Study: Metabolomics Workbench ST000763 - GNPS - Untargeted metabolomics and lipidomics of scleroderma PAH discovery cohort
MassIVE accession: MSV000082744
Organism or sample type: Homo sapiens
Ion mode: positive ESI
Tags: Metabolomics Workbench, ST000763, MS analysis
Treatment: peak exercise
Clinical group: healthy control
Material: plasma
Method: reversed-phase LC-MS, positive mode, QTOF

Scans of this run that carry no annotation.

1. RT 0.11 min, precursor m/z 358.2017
+++ 25-100%	341.093
++ 5-25%	256.963; 358.202
+ 0-5%	91.057; 149.024; 152.061; 196.914; 229.042; 247.052; 313.150

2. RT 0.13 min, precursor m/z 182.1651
+++ 25-100%	59.063; 84.076; 88.110; 99.088; 101.104; 122.065; 123.089; 124.071; 140.040; 165.129
++ 5-25%	58.068; 59.058; 82.064; 98.968; 98.977; 124.109; 140.027; 140.067; 141.002; 154.058; 164.104; 165.098

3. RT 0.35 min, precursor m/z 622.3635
+++ 25-100%	605.311
++ 5-25%	89.057; 103.035; 133.080; 177.104; 235.105
+ 0-5%	147.060; 191.083; 221.127; 265.151; 323.158; 324.116; 367.183; 587.290

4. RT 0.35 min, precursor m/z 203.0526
+++ 25-100%	120.962
+ 0-5%	104.987; 113.944

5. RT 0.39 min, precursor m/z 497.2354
+++ 25-100%	136.941; 316.921; 497.236
++ 5-25%	218.944; 234.916; 299.045; 300.947; 301.043; 332.894; 398.922
+ 0-5%	256.988; 283.066; 317.020; 317.059; 338.982; 397.038; 399.018; 414.892; 415.101; 436.953; 436.978; 479.210

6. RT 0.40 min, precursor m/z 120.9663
+++ 25-100%	120.963
++ 5-25%	61.040; 61.066; 79.989
+ 0-5%	77.036; 79.075; 103.108

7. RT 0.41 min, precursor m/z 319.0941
+++ 25-100%	319.095
++ 5-25%	136.940; 138.938; 218.943; 220.941; 236.915
+ 0-5%	94.932; 122.923; 176.872; 234.918; 258.988; 274.909

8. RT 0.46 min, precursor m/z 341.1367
+++ 25-100%	341.137
++ 5-25%	112.896; 283.046; 324.208
+ 0-5%	99.044; 100.046; 100.054; 117.091; 118.097; 148.069; 152.062; 176.875; 189.069; 219.173; 234.142; 243.018; 253.079; 267.077; 269.134; 280.951; 281.036; 324.227

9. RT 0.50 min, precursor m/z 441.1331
+++ 25-100%	441.132
++ 5-25%	283.051
+ 0-5%	267.076; 307.195; 321.017; 337.016; 370.281; 381.050; 396.978

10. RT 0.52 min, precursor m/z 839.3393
+++ 25-100%	425.136; 453.167
++ 5-25%	839.338

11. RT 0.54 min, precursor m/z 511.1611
+++ 25-100%	451.215; 453.168; 511.154
++ 5-25%	97.079; 159.013; 245.085; 267.074; 283.049; 305.110; 437.195; 437.214
+ 0-5%	467.021

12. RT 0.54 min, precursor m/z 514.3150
+++ 25-100%	514.317
++ 5-25%	100.113; 119.086; 415.212
+ 0-5%	83.088; 135.080; 281.142; 454.160

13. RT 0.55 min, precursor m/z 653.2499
+++ 25-100%	425.135; 437.194; 453.172
++ 5-25%	119.083; 196.110; 238.161; 239.132; 239.156; 239.175; 267.075; 339.108; 409.155; 415.202; 416.218; 433.261; 439.210; 453.150; 454.178; 455.159; 571.167; 593.112; 653.243

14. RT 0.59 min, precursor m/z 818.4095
+++ 25-100%	415.213; 432.239
++ 5-25%	119.086; 281.139; 387.182; 404.207; 818.413
+ 0-5%	135.081

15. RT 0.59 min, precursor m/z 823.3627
+++ 25-100%	437.194; 823.367
++ 5-25%	409.163
+ 0-5%	453.169

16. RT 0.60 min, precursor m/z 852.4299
+++ 25-100%	437.194; 438.198

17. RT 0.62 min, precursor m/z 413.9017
+++ 25-100%	88.112; 133.063; 280.118; 354.019
++ 5-25%	119.087

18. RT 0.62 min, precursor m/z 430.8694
+++ 25-100%	133.064; 279.126; 297.134; 395.296; 415.214
++ 5-25%	105.069; 111.044; 115.055; 119.084; 135.080; 413.201; 413.308; 414.200
+ 0-5%	120.088; 151.079; 264.145; 377.281

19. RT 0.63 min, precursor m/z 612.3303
+++ 25-100%	198.128; 552.139; 612.332
++ 5-25%	91.056; 198.164; 453.167
+ 0-5%	181.102; 198.188; 286.143; 415.214; 437.191; 438.202; 454.177; 551.141; 577.386

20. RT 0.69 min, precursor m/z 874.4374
+++ 25-100%	415.211; 460.269
++ 5-25%	119.086; 432.238; 443.206; 460.224; 874.442
+ 0-5%	281.139

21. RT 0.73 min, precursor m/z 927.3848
+++ 25-100%	513.180; 867.365; 927.381
++ 5-25%	453.161
+ 0-5%	437.198

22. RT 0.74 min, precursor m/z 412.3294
+++ 25-100%	395.299; 412.323
++ 5-25%	89.062; 133.088; 283.176; 377.288
+ 0-5%	71.089; 88.114; 95.087; 101.108; 119.085; 121.099; 177.107; 177.113; 221.133; 239.140; 370.199; 395.329

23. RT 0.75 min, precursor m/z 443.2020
+++ 25-100%	119.088
++ 5-25%	91.056; 147.119
+ 0-5%	59.062

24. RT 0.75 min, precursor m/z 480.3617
+++ 25-100%	407.097; 427.321; 445.331; 463.165; 463.341
++ 5-25%	159.118; 223.173; 227.178; 229.169; 313.228; 319.252; 331.230; 343.265; 349.244; 351.032; 391.300; 399.328; 409.311; 417.337; 420.231; 463.191; 480.366

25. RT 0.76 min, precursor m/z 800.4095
+++ 25-100%	369.183; 415.211; 432.237
++ 5-25%	119.086; 281.138; 313.120; 386.209; 800.411
+ 0-5%	135.082

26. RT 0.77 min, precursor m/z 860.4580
+++ 25-100%	429.226; 446.253
++ 5-25%	119.087; 133.100; 415.212; 432.237; 860.454
+ 0-5%	281.141; 295.154; 437.189

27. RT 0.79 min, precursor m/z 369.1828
+++ 25-100%	313.121; 369.183
++ 5-25%	83.051; 175.015; 257.057
+ 0-5%	129.072; 133.069; 147.116; 227.045; 352.277

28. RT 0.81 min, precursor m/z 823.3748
+++ 25-100%	409.173; 437.193; 823.374
++ 5-25%	438.197; 439.200; 453.167; 455.170
+ 0-5%	407.183; 408.189; 454.172

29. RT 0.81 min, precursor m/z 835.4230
+++ 25-100%	421.219; 437.194; 835.420
+ 0-5%	287.146; 420.211

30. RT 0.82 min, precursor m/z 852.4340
+++ 25-100%	437.193; 438.198

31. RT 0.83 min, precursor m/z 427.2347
+++ 25-100%	427.236
++ 5-25%	59.063
+ 0-5%	59.087; 90.066; 101.112; 119.085; 123.115; 133.088; 177.112; 198.119; 284.176; 356.271; 363.320; 363.332; 363.351; 382.193; 391.319; 391.346; 409.314; 410.320

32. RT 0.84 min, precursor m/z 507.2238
+++ 25-100%	395.096; 451.165
++ 5-25%	111.094; 331.133; 339.247; 377.093; 387.188; 471.348; 507.229
+ 0-5%	165.028; 175.017; 237.974; 321.034; 393.073; 433.154; 489.358; 490.215

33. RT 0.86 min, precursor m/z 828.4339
+++ 25-100%	397.201; 414.228; 415.211; 828.429
++ 5-25%	119.086; 263.128; 432.239; 438.201; 460.268
+ 0-5%	247.134; 281.141; 437.195

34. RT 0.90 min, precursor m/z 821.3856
+++ 25-100%	407.183; 437.194; 821.385
++ 5-25%	453.169

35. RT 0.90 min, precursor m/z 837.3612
+++ 25-100%	423.157; 453.167; 837.366
++ 5-25%	437.196; 495.217
+ 0-5%	421.213; 422.210; 438.201; 439.198

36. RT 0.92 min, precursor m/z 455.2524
+++ 25-100%	455.250
++ 5-25%	59.064
+ 0-5%	119.086; 377.203; 395.127; 438.227; 438.290; 453.729

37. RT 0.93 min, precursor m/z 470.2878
+++ 25-100%	74.098; 327.202; 389.341; 417.338; 435.351; 453.343
++ 5-25%	88.114; 89.059; 102.130; 133.086; 171.174; 177.112; 184.077; 221.138; 399.323; 407.354; 429.071
+ 0-5%	119.085; 133.064; 259.224; 397.092; 411.099

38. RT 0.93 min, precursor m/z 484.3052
+++ 25-100%	88.113; 484.308
++ 5-25%	403.357; 413.343; 431.351; 449.362; 467.372
+ 0-5%	95.085; 100.114; 123.118; 133.066; 177.162; 189.163; 217.199; 251.127; 273.259; 277.219; 327.197; 389.344

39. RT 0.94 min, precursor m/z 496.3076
+++ 25-100%	496.307
++ 5-25%	100.113; 263.126; 397.204; 479.357
+ 0-5%	55.056; 83.088; 88.115; 119.086; 184.074; 197.190; 283.174; 309.224; 397.187; 436.147; 436.178; 438.195; 443.364; 455.145; 461.315; 461.341; 479.190

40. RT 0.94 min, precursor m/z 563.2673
+++ 25-100%	563.269
++ 5-25%	59.064; 503.301
+ 0-5%	168.064; 331.185; 354.998; 398.995; 407.177; 419.197; 437.205; 441.318; 459.174; 481.256; 495.212; 503.127; 503.242; 503.252; 503.276; 521.334; 545.329

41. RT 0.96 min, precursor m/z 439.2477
+++ 25-100%	119.086; 261.114; 439.245
++ 5-25%	91.057; 133.065; 263.127; 305.178; 403.325
+ 0-5%	117.073; 151.080; 157.098; 277.105; 289.142; 305.120; 357.196; 370.132; 379.113; 379.194; 381.260; 421.341; 422.332

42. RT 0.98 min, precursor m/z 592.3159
+++ 25-100%	592.324
++ 5-25%	88.113; 512.404; 512.423
+ 0-5%	119.084; 178.122; 251.150; 279.087; 438.194; 449.135; 449.156; 491.304; 495.386; 495.407; 532.146; 532.321; 547.275; 556.359; 557.405; 574.455; 575.221; 575.278

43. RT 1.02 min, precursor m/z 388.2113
+++ 25-100%	185.136; 221.153; 259.069; 315.131; 371.199; 371.227; 388.211
++ 5-25%	74.101; 119.087; 133.064; 145.100; 157.101; 159.122; 163.073; 173.104; 173.128; 175.018; 237.149; 353.206; 353.237; 371.255; 371.306

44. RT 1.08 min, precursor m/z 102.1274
+++ 25-100%	60.048; 60.084; 102.129
+ 0-5%	58.067; 74.101

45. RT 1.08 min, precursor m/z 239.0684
+++ 25-100%	84.080; 105.033; 127.048; 155.043; 163.075; 197.092; 221.194
++ 5-25%	113.045; 119.087; 128.031; 138.028; 152.073; 180.976; 197.115

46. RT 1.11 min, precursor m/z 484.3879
+++ 25-100%	88.114; 403.355; 413.341; 431.350; 449.362; 467.368; 484.386
++ 5-25%	133.089; 177.112; 327.201; 397.189; 421.370
+ 0-5%	88.078; 89.062; 273.244; 279.230; 289.211; 319.254; 333.284; 385.344; 389.336; 389.357

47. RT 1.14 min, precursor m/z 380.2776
+++ 25-100%	102.128; 380.277
+ 0-5%	60.083; 101.112; 143.154; 149.026; 195.122; 279.142; 289.088; 320.198; 334.228; 335.230; 346.005; 363.285; 363.301

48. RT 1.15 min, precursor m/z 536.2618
+++ 25-100%	393.086; 449.145; 501.393; 519.232; 536.265
++ 5-25%	105.069; 133.065; 279.120; 281.046; 337.020; 339.253; 340.246; 399.169; 519.402
+ 0-5%	215.105; 279.234; 399.188; 405.283; 454.168; 491.378; 492.128; 501.367

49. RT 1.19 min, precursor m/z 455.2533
+++ 25-100%	59.063; 455.254
++ 5-25%	119.085
+ 0-5%	133.062; 223.165; 335.140; 391.358; 395.143; 395.338; 401.344; 419.335; 419.354; 437.367

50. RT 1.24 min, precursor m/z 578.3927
+++ 25-100%	520.340
++ 5-25%	184.074; 502.330; 578.392
+ 0-5%	451.163; 561.276

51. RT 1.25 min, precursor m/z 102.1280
+++ 25-100%	60.048; 102.130
++ 5-25%	60.084
+ 0-5%	58.068; 72.084; 74.099

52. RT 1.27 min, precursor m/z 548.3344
+++ 25-100%	184.073; 548.332
++ 5-25%	505.231
+ 0-5%	124.999; 385.265; 407.259; 419.081; 466.229; 475.122; 487.207; 487.233; 487.242; 531.189; 546.595

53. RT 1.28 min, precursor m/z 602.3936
+++ 25-100%	544.339
++ 5-25%	184.073; 526.331
+ 0-5%	104.109

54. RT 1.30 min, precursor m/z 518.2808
+++ 25-100%	88.114; 146.981; 459.247
++ 5-25%	119.086; 184.071; 313.264; 313.277; 415.216; 421.343; 421.363; 427.221; 438.382; 455.186; 459.273; 473.186; 477.131; 487.758; 500.367; 501.306; 501.407
+ 0-5%	86.097; 496.767

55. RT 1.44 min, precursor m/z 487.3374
+++ 25-100%	434.371; 470.394; 487.339
++ 5-25%	321.242; 416.360; 452.382
+ 0-5%	189.090; 245.150; 263.167; 265.180; 281.250; 282.249; 292.235; 350.347; 367.358; 368.366; 383.144; 383.169; 398.350; 406.376; 424.392; 431.134

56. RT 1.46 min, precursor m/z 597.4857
+++ 25-100%	496.339; 597.479
++ 5-25%	59.063; 184.074; 535.294
+ 0-5%	104.107; 219.179; 318.180; 478.330; 485.364; 497.346; 498.337; 517.353; 524.117; 537.276; 537.314; 537.346; 561.490; 579.348; 579.497; 580.169; 580.415

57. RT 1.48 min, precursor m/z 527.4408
+++ 25-100%	527.443
++ 5-25%	59.063
+ 0-5%	163.111; 184.071; 219.170; 316.934; 319.195; 386.279; 455.183; 456.350; 466.283; 468.278; 469.146; 476.236; 477.219; 491.331; 492.398; 495.332; 496.333; 502.343; 510.320; 510.400

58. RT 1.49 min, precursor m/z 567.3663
+++ 25-100%	507.148; 507.333; 550.278
++ 5-25%	119.086; 133.065; 325.124; 365.200; 416.229; 425.156; 429.296; 466.181; 507.272; 508.243; 509.342; 549.442
+ 0-5%	120.089; 279.120; 280.125; 430.196; 515.315; 518.331; 549.372

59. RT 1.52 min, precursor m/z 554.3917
+++ 25-100%	496.340
++ 5-25%	184.074; 478.330; 554.394
+ 0-5%	104.108

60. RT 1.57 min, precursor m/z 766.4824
+++ 25-100%	459.243; 518.322; 519.320; 766.484
++ 5-25%	460.246
+ 0-5%	104.108; 313.269; 496.346

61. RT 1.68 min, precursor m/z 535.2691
+++ 25-100%	535.273
++ 5-25%	59.063; 476.225
+ 0-5%	104.107; 183.040; 229.000; 255.152; 311.217; 414.949; 435.179; 475.221; 477.199; 499.367; 517.379; 518.218; 518.244; 518.386

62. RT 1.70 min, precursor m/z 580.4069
+++ 25-100%	522.355
++ 5-25%	184.073; 504.342; 580.406
+ 0-5%	497.090; 539.134

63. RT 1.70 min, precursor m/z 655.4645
+++ 25-100%	414.300; 655.467
++ 5-25%	339.271; 620.434; 638.438
+ 0-5%	321.258; 432.306; 432.323; 544.332; 619.440
